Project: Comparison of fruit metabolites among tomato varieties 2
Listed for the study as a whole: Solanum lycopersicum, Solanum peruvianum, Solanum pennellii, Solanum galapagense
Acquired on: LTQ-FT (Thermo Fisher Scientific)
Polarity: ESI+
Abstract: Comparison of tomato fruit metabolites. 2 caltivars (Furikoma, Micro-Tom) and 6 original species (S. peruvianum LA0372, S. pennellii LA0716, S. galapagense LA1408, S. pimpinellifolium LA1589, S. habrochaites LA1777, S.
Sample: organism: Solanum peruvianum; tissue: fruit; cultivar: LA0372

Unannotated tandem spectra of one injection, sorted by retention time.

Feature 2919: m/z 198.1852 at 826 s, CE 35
intense [50-100%] at m/z 121.1537; 107.1015; 83.1044; 81.0707.
moderate [15-50%] at m/z 180.2093; 135.1471; 128.1125; 93.1144; 69.0533.
faint [0-15%] at m/z 105.1067.

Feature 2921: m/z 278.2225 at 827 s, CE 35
intense [50-100%] at m/z 261.2021.
moderate [15-50%] at m/z 207.1734.

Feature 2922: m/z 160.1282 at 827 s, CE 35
intense [50-100%] at m/z 143.1739; 142.0978.
moderate [15-50%] at m/z 119.0477.
faint [0-15%] at m/z 132.0725; 118.1448; 116.1189.

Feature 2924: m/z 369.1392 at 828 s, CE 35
intense [50-100%] at m/z 351.1327; 328.2043.
moderate [15-50%] at m/z 359.7086; 352.1754; 347.0241; 346.2803; 327.2336; 325.2132; 323.1697; 310.0177.

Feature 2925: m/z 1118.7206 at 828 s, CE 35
intense [50-100%] at m/z 1060.3895; 834.3362.
moderate [15-50%] at m/z 956.1138.

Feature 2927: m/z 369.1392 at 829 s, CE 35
intense [50-100%] at m/z 351.1518; 328.2508; 327.1693.
moderate [15-50%] at m/z 361.1162; 360.1335; 352.1046; 323.1504; 307.3256; 306.1975; 237.1665.

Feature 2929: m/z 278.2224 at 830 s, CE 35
intense [50-100%] at m/z 261.2157.
moderate [15-50%] at m/z 207.1979.
faint [0-15%] at m/z 260.2701.

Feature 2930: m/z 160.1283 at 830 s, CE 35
intense [50-100%] at m/z 141.9749; 118.9787; 114.1346.
faint [0-15%] at m/z 148.1916; 132.1709; 117.0961.

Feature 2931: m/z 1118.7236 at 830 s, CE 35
intense [50-100%] at m/z 1100.5052; 485.9586.

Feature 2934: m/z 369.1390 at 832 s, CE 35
intense [50-100%] at m/z 351.0960; 328.2218; 327.1966.
moderate [15-50%] at m/z 359.7596; 357.7541; 352.1054; 322.9618; 293.9284; 284.2908; 172.9754.

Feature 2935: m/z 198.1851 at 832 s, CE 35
intense [50-100%] at m/z 121.1302; 95.1340; 83.1097; 81.0694.
moderate [15-50%] at m/z 180.1590; 163.2099; 156.1118; 100.0734; 86.0993; 79.1008.

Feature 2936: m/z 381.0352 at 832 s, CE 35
intense [50-100%] at m/z 313.0044.
moderate [15-50%] at m/z 312.0024.

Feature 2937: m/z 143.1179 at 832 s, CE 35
intense [50-100%] at m/z 125.0096; 101.9773.
faint [0-15%] at m/z 134.1300; 114.9939; 98.9387; 97.0967.

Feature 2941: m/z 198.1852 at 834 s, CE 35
intense [50-100%] at m/z 107.0963; 97.0635.
moderate [15-50%] at m/z 180.1979; 163.2060; 114.0719; 93.1002; 69.0636; 67.0563.
faint [0-15%] at m/z 152.1392; 109.0745.

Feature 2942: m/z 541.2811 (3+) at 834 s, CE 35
intense [50-100%] at m/z 736.5327.
faint [0-15%] at m/z 737.3939; 680.1812; 525.7703; 509.6830; 497.9265; 491.3804.

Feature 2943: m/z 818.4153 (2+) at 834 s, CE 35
intense [50-100%] at m/z 1164.5083; 786.9949; 786.3646; 777.9548; 736.2469.
moderate [15-50%] at m/z 1165.5815; 1065.3997; 736.9405; 680.3786; 679.7128.

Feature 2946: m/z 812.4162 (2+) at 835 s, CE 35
intense [50-100%] at m/z 737.9532; 737.0631.
moderate [15-50%] at m/z 794.6661; 789.4797; 681.4102; 680.5294.
faint [0-15%] at m/z 1167.5840; 1165.4758; 667.5389; 666.6154.

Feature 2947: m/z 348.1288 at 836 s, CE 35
intense [50-100%] at m/z 330.0902; 312.0630; 186.0552; 168.0691.
moderate [15-50%] at m/z 228.1823.
faint [0-15%] at m/z 294.0626; 210.0215; 201.0850; 148.1111; 145.0270.

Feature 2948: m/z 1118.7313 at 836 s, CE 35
intense [50-100%] at m/z 698.3184.
moderate [15-50%] at m/z 742.4937; 604.4879.

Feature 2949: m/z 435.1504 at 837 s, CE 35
intense [50-100%] at m/z 418.1371; 417.2312.
moderate [15-50%] at m/z 426.8555; 419.9841; 390.9965; 389.4334; 296.3383; 273.3220; 229.1295; 187.1398.

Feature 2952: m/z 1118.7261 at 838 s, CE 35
intense [50-100%] at m/z 1100.3125; 959.5789.
moderate [15-50%] at m/z 808.2510.

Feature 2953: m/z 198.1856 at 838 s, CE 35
intense [50-100%] at m/z 180.0932; 97.0944.
moderate [15-50%] at m/z 170.2028; 156.1917; 125.1481; 86.1059.
faint [0-15%] at m/z 181.1713; 162.9806; 109.0743; 72.0657.

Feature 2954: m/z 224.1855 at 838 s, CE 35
intense [50-100%] at m/z 207.2036.
moderate [15-50%] at m/z 197.1162; 183.0469.
faint [0-15%] at m/z 206.1177; 193.2405; 189.0715; 188.0217; 180.1189; 178.0223; 159.1121.

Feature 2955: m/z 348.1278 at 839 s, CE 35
intense [50-100%] at m/z 266.7115.
moderate [15-50%] at m/z 339.1704; 329.9028; 186.0689; 168.1466.
faint [0-15%] at m/z 312.1876; 258.0210; 228.1128; 144.9637; 127.0647.

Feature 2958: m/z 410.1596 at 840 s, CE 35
intense [50-100%] at m/z 401.3489; 396.3026; 331.6876.
moderate [15-50%] at m/z 387.2146; 385.3128; 346.2907; 342.0533; 296.1401; 217.1364.
faint [0-15%] at m/z 296.7604.

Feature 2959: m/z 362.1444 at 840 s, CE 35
intense [50-100%] at m/z 291.0683; 249.1030.
moderate [15-50%] at m/z 309.0380; 273.0743; 231.0490.
faint [0-15%] at m/z 344.9371; 339.7303; 200.2067; 183.0547; 180.1129.

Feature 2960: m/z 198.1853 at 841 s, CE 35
intense [50-100%] at m/z 180.1559; 107.1120; 83.1188.
moderate [15-50%] at m/z 156.1648; 135.1669; 125.1374; 93.0672; 67.0859.
faint [0-15%] at m/z 181.1150; 170.2192.

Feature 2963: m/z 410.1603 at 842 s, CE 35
intense [50-100%] at m/z 401.2808; 396.2751; 345.7748; 296.2255.
moderate [15-50%] at m/z 387.3835; 342.0596; 331.8143; 248.1339; 217.1189.
faint [0-15%] at m/z 385.3363.

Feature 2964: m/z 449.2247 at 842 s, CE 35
intense [50-100%] at m/z 246.1161.
moderate [15-50%] at m/z 229.0485.
faint [0-15%] at m/z 431.1535; 228.1238; 212.1806; 204.0796; 200.2258.

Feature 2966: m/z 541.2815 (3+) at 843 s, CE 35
intense [50-100%] at m/z 736.5197.
faint [0-15%] at m/z 525.7128; 509.7427; 491.3523.
